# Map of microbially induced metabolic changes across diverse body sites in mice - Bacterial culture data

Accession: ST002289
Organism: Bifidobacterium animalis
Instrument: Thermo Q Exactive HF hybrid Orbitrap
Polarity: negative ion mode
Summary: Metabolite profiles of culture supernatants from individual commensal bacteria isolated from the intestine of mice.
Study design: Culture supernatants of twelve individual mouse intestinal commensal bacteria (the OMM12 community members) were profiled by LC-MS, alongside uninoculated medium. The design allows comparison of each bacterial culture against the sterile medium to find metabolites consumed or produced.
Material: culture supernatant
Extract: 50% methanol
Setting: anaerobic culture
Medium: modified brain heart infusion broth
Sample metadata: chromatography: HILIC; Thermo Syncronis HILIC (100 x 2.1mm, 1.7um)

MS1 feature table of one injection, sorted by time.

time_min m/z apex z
3.27 83.025 6.0e4 -
3.27 214.107 4.7e4 1
3.27 297.732 3.6e4 -
3.27 295.734 3.0e4 -
3.27 177.040 2.1e4 -
3.27 115.897 2.0e4 -
3.27 223.045 1.6e4 -
3.27 128.928 1.6e4 -
3.27 253.792 1.2e4 -
3.28 244.847 7.3e4 -
3.28 201.858 5.9e4 -
3.28 236.816 3.4e4 -
3.28 194.905 3.3e4 -
3.28 235.819 3.0e4 -
3.28 251.920 2.8e4 -
3.28 89.008 2.5e4 -
3.28 198.863 2.3e4 -
3.28 299.729 1.6e4 -
3.28 245.847 1.6e4 -
3.28 144.890 1.4e4 -
3.28 280.079 1.4e4 -
3.28 129.936 1.2e4 -
3.28 187.097 1.1e4 -
3.28 232.824 1.1e4 -
3.30 117.919 9.7e4 -
3.30 102.937 3.0e4 -
3.30 182.988 2.6e4 -
3.30 500.782 2.4e4 -
3.30 146.927 2.3e4 -
3.30 543.779 2.0e4 -
3.30 202.856 1.2e4 -
3.31 117.019 9.5e4 -
3.31 100.952 3.7e4 -
3.31 333.092 3.1e4 1
3.31 115.943 2.2e4 -
3.31 144.955 1.4e4 -
3.31 199.850 1.3e4 -
3.31 343.138 1.1e4 -
3.32 68.014 8.8e4 -
3.32 100.914 3.9e4 -
3.32 115.897 2.1e4 -
3.33 89.008 4.4e4 -
3.33 100.952 3.5e4 1
3.34 309.108 3.1e4 1
3.34 230.102 2.7e4 -
3.34 261.063 2.7e4 -
3.34 310.103 2.7e4 -
3.34 293.074 2.6e4 -
3.34 263.102 2.3e4 -
3.34 250.107 2.1e4 -
3.34 279.058 1.9e4 -
3.34 337.100 1.6e4 -
3.34 219.076 1.4e4 -
3.34 332.085 1.2e4 -
3.34 353.134 1.2e4 -
3.34 451.181 1.2e4 -
3.35 100.926 3.2e4 -
3.35 204.050 1.8e4 -
3.35 182.006 1.2e4 -
3.35 437.166 1.1e4 -
3.35 89.029 1.1e4 -
3.38 243.043 1.5e4 -
3.39 323.084 1.8e4 -
3.39 318.069 1.4e4 -
3.39 144.890 1.1e4 -
3.40 89.039 5.1e4 -
3.40 325.139 1.5e4 -
3.40 167.082 1.1e4 -
3.40 261.774 1.1e4 -
3.41 430.200 2.1e4 1
3.41 356.861 1.3e4 -
3.42 89.008 4.9e4 -
3.42 89.018 1.3e4 -
3.42 186.954 1.2e4 -
3.43 89.040 6.9e4 -
3.43 144.959 2.9e4 -
3.43 325.100 1.5e4 -
3.43 215.885 1.2e4 -
3.43 89.017 1.1e4 -
3.43 320.085 1.1e4 -
3.44 213.888 2.0e4 -
3.44 89.019 1.4e4 -
3.44 298.103 1.4e4 -
3.46 250.071 1.7e4 -
3.47 89.040 7.3e4 -
3.47 329.134 6.2e4 1
3.47 195.811 3.5e4 -
3.47 121.981 3.1e4 -
3.47 109.999 2.8e4 -
3.47 125.928 1.1e4 -
3.48 243.097 6.7e4 1
3.48 212.055 4.0e4 -
3.48 89.029 1.9e4 -
3.48 107.956 1.8e4 -
3.48 380.712 1.2e4 -
3.49 226.829 5.6e4 -
3.49 157.025 2.8e4 -
3.49 209.066 1.8e4 -
3.50 158.045 2.1e4 -
3.50 249.807 1.7e4 -
3.50 89.017 1.2e4 -
3.51 287.745 1.5e4 -
3.51 289.742 1.4e4 -
3.52 224.802 5.1e4 -
3.52 266.063 4.3e4 -
3.52 226.801 1.6e4 -
3.54 91.028 6.7e4 -
3.54 256.936 2.9e4 -
3.54 286.139 1.2e4 -
3.54 330.165 1.1e4 -
3.55 240.134 7.7e4 1
3.55 144.045 1.8e4 -
3.55 276.111 1.3e4 -
3.56 160.061 4.9e4 -
3.56 59.996 2.5e4 -
3.56 187.021 1.9e4 -
3.56 217.011 1.8e4 -
3.57 201.801 6.2e4 -
3.57 98.949 3.1e4 -
3.57 246.062 2.1e4 -
3.57 157.871 1.7e4 -
3.57 189.033 1.5e4 -
3.57 394.139 1.1e4 -
3.58 89.008 7.5e4 -
3.58 96.960 5.1e4 -
3.58 274.118 1.5e4 -
3.58 346.103 1.5e4 -
3.58 441.149 1.1e4 -
3.59 124.954 2.8e4 -
3.59 89.029 1.4e4 -
3.59 330.075 1.1e4 -
3.60 243.080 1.7e4 -
3.60 246.846 1.6e4 -
3.60 152.961 1.5e4 -
3.62 244.970 5.7e4 -
3.62 89.031 1.5e4 -
3.62 244.849 1.2e4 -
3.63 174.076 3.4e4 -
3.63 193.815 3.1e4 -
3.63 189.949 2.6e4 -
3.63 89.019 1.5e4 -
3.64 272.103 3.1e4 -
3.64 220.064 2.1e4 -
3.64 238.020 1.3e4 -
3.64 89.029 1.2e4 -
3.66 174.040 2.7e4 -
3.66 100.952 2.0e4 -
3.67 318.108 2.4e4 -
3.67 200.068 2.1e4 -
3.67 263.123 2.0e4 -
3.67 144.959 2.0e4 -
3.67 289.103 1.6e4 -
3.67 241.079 1.2e4 -
3.68 379.134 8.0e4 1
3.68 102.019 6.0e4 -
3.68 267.058 5.9e4 1
3.68 241.972 5.5e4 -
3.68 311.084 5.2e4 1
3.68 107.025 3.8e4 -
3.68 206.048 3.5e4 -
3.68 399.150 3.2e4 1
3.68 258.108 3.1e4 -
3.68 284.087 3.1e4 -
3.68 245.965 3.0e4 -
3.68 306.069 2.8e4 -
3.68 155.082 2.4e4 -
3.68 221.053 2.1e4 -
3.68 257.030 2.0e4 -
3.68 373.171 1.9e4 -
3.68 353.155 1.4e4 -
3.68 89.018 1.3e4 -
3.68 415.043 1.3e4 -
3.68 285.105 1.1e4 -
3.68 235.048 1.1e4 -
3.68 296.955 1.1e4 -
3.69 94.004 8.6e4 -
3.69 89.039 5.8e4 -
3.69 250.950 4.2e4 -
3.69 298.996 1.8e4 -
3.69 174.022 1.7e4 -
3.69 151.060 1.3e4 -
3.69 343.022 1.2e4 -
3.69 395.999 1.1e4 -
3.69 422.116 1.1e4 -
3.71 152.022 2.7e4 -
3.71 138.055 1.7e4 -
3.72 236.092 1.1e5 1
3.72 227.959 1.2e4 -
3.72 219.012 1.1e4 -
3.73 93.009 4.8e4 -
3.73 222.810 2.9e4 -
3.73 236.041 2.6e4 1
3.73 196.072 1.4e4 -
3.73 173.007 1.3e4 -
3.73 231.043 1.2e4 -
3.74 155.034 6.3e4 -
3.74 306.093 5.0e4 1
3.74 149.027 2.2e4 -
3.74 263.038 1.8e4 -
3.75 162.022 9.0e4 1
3.75 119.036 2.3e4 -
3.75 100.952 1.6e4 -
3.78 116.035 7.8e4 -
3.78 89.009 6.6e4 -
3.78 100.914 1.6e4 -
3.78 303.919 1.5e4 -
3.78 367.149 1.4e4 -
3.80 231.076 3.0e4 -
3.81 247.107 1.7e4 -
3.81 337.204 1.1e4 -
3.82 89.008 5.8e4 -
3.82 215.103 5.0e4 1
3.82 285.054 1.4e4 -
3.82 227.139 1.2e4 -
3.83 266.825 2.0e4 -
3.83 151.947 1.3e4 -
3.83 89.031 1.1e4 -
3.84 89.039 5.1e4 -
3.84 157.871 3.1e4 -
3.85 93.045 1.0e5 -
3.85 93.009 7.7e4 -
3.85 70.029 1.5e4 -
3.87 129.016 7.6e4 -
3.87 222.810 5.7e4 -
3.87 283.102 4.8e4 1
3.87 230.066 2.7e4 -
3.87 267.855 2.5e4 -
3.87 309.173 1.8e4 -
3.87 272.871 1.1e4 -
3.88 159.077 9.7e4 -
3.88 312.191 5.6e4 1
3.88 216.821 1.4e4 -
3.88 224.936 1.2e4 -
3.88 297.934 1.1e4 -
3.89 229.047 3.3e4 -
3.89 299.033 1.8e4 -
3.89 269.853 1.6e4 -
3.89 353.199 1.3e4 -
3.89 225.913 1.2e4 -
3.90 270.941 3.2e4 -
3.90 157.870 2.3e4 -
3.90 193.071 1.6e4 -
3.91 222.810 6.8e4 -
3.91 249.807 4.4e4 -
3.91 325.118 2.7e4 1
3.91 300.118 2.2e4 -
3.91 227.959 1.8e4 -
3.91 246.064 1.5e4 -
3.91 148.979 1.4e4 -
3.91 325.102 1.1e4 -
3.92 256.093 5.9e4 1
3.92 182.873 5.3e4 -
3.92 290.862 3.0e4 -
3.92 156.066 2.9e4 -
3.92 176.874 2.3e4 -
3.92 196.097 2.3e4 -
3.93 89.039 4.5e4 -
3.93 293.178 3.9e4 -
3.93 313.868 2.4e4 -
3.93 208.850 1.8e4 -
3.93 97.968 1.3e4 -
3.93 265.828 1.2e4 -
3.95 158.900 9.7e4 -
3.95 289.830 8.4e4 -
3.95 206.853 7.0e4 -
3.95 183.847 4.7e4 -
3.95 229.860 4.7e4 -
3.95 155.906 4.1e4 -
3.95 262.833 4.0e4 -
3.95 245.816 3.1e4 -
3.95 268.821 2.8e4 -
3.95 185.844 2.7e4 -
3.95 285.839 2.7e4 -
3.95 203.905 2.6e4 -
3.95 239.827 2.6e4 -
3.95 214.934 2.4e4 -
3.95 274.857 2.3e4 -
3.95 236.894 2.2e4 -
3.95 169.988 2.2e4 -
3.95 201.926 2.2e4 -
3.95 259.900 2.0e4 -
3.95 291.957 2.0e4 -
3.95 121.913 2.0e4 -
3.95 343.080 1.9e4 -
3.95 260.020 1.9e4 -
3.95 258.923 1.6e4 -
3.95 183.885 1.6e4 -
3.95 251.851 1.4e4 -
3.95 200.880 1.3e4 -
3.95 201.876 1.2e4 -
3.95 224.066 1.1e4 -
3.95 242.854 1.1e4 -
3.96 114.055 6.8e4 -
3.96 182.873 4.9e4 -
3.96 179.879 2.0e4 -
3.96 372.095 1.4e4 -
3.96 304.046 1.4e4 -
3.96 245.815 1.3e4 -
3.96 229.118 1.1e4 -
3.97 276.053 3.7e4 -
3.97 143.045 2.7e4 -
3.98 184.072 5.5e4 1
3.98 216.087 3.5e4 -
3.98 238.032 2.3e4 -
3.98 318.894 1.3e4 -
3.98 453.270 1.2e4 -
3.99 187.071 7.0e4 -
3.99 265.146 6.6e4 -
3.99 113.035 5.9e4 -
3.99 128.071 1.1e4 -
4.00 232.974 3.0e4 -
4.00 316.897 1.9e4 -
4.00 247.107 1.7e4 -
4.00 352.873 1.2e4 -
4.00 264.086 1.2e4 -
4.00 158.014 1.1e4 -
4.01 116.920 1.0e5 -
4.01 157.871 5.9e4 -
4.01 146.045 4.6e4 -
4.01 157.871 4.0e4 -
4.01 292.081 2.8e4 -
4.01 184.061 2.6e4 -
4.01 339.118 2.4e4 -
4.01 296.095 1.4e4 -
4.01 102.056 1.3e4 -
4.01 310.095 1.3e4 -
4.03 248.058 2.1e4 1
4.03 145.061 1.3e4 -
4.04 145.931 2.1e4 -
4.04 97.931 2.1e4 -
4.04 246.846 1.5e4 -
4.04 364.150 1.3e4 -
4.05 295.092 1.0e5 -
4.05 210.076 5.6e4 -
4.05 387.164 5.3e4 1
4.05 146.982 3.9e4 -
4.05 113.060 3.5e4 -
4.05 136.862 2.1e4 -
4.05 255.821 1.5e4 -
4.05 257.818 1.5e4 -
4.05 320.123 1.4e4 -
4.05 244.849 1.4e4 -
4.05 285.063 1.3e4 -
4.06 257.113 4.3e4 -
4.06 107.025 3.3e4 -
4.06 219.076 2.1e4 -
4.06 213.888 1.7e4 -
4.06 292.092 1.7e4 -
4.06 275.064 1.6e4 -
4.06 352.150 1.5e4 -
4.06 315.975 1.2e4 -
4.07 244.081 3.0e4 -
4.07 183.040 2.9e4 -
4.07 387.139 2.6e4 -
4.07 178.919 2.5e4 -
4.07 314.171 1.2e4 -
4.08 108.935 2.1e4 -
4.08 314.134 1.7e4 -
4.10 249.807 7.4e4 -
4.10 201.087 3.2e4 -
4.10 172.985 2.3e4 -
4.10 230.951 1.1e4 -
4.10 289.742 1.1e4 -
4.11 121.051 2.1e4 -
4.11 221.902 1.1e4 -
4.12 309.069 1.1e4 -
4.12 127.003 1.1e4 -
4.13 212.038 6.2e4 -
4.13 89.040 5.1e4 -
4.13 132.900 2.9e4 -
4.13 137.891 2.2e4 -
4.13 439.218 1.8e4 -
4.13 189.949 1.4e4 -
4.13 89.019 1.1e4 -
4.14 229.951 9.6e4 -
4.14 222.076 5.7e4 1
4.14 421.144 5.5e4 -
4.14 226.829 5.2e4 -
4.14 226.799 3.4e4 -
4.14 168.066 3.2e4 -
4.14 188.055 2.5e4 -
4.14 212.055 2.3e4 -
4.14 199.977 2.1e4 -
4.14 482.113 1.3e4 -
4.14 215.066 1.2e4 -
4.14 181.881 1.1e4 -
4.14 439.254 1.1e4 -
4.15 135.894 7.8e4 -
4.15 198.022 3.8e4 -
4.15 266.825 3.1e4 -
4.16 118.924 4.9e4 -
4.16 124.954 1.8e4 -
4.16 378.084 1.6e4 -
4.16 309.173 1.4e4 -
4.16 286.013 1.2e4 -
4.16 436.090 1.1e4 -
4.17 244.970 8.2e4 1
4.17 295.065 7.9e4 1
4.17 241.972 6.8e4 -
4.17 293.047 4.2e4 -
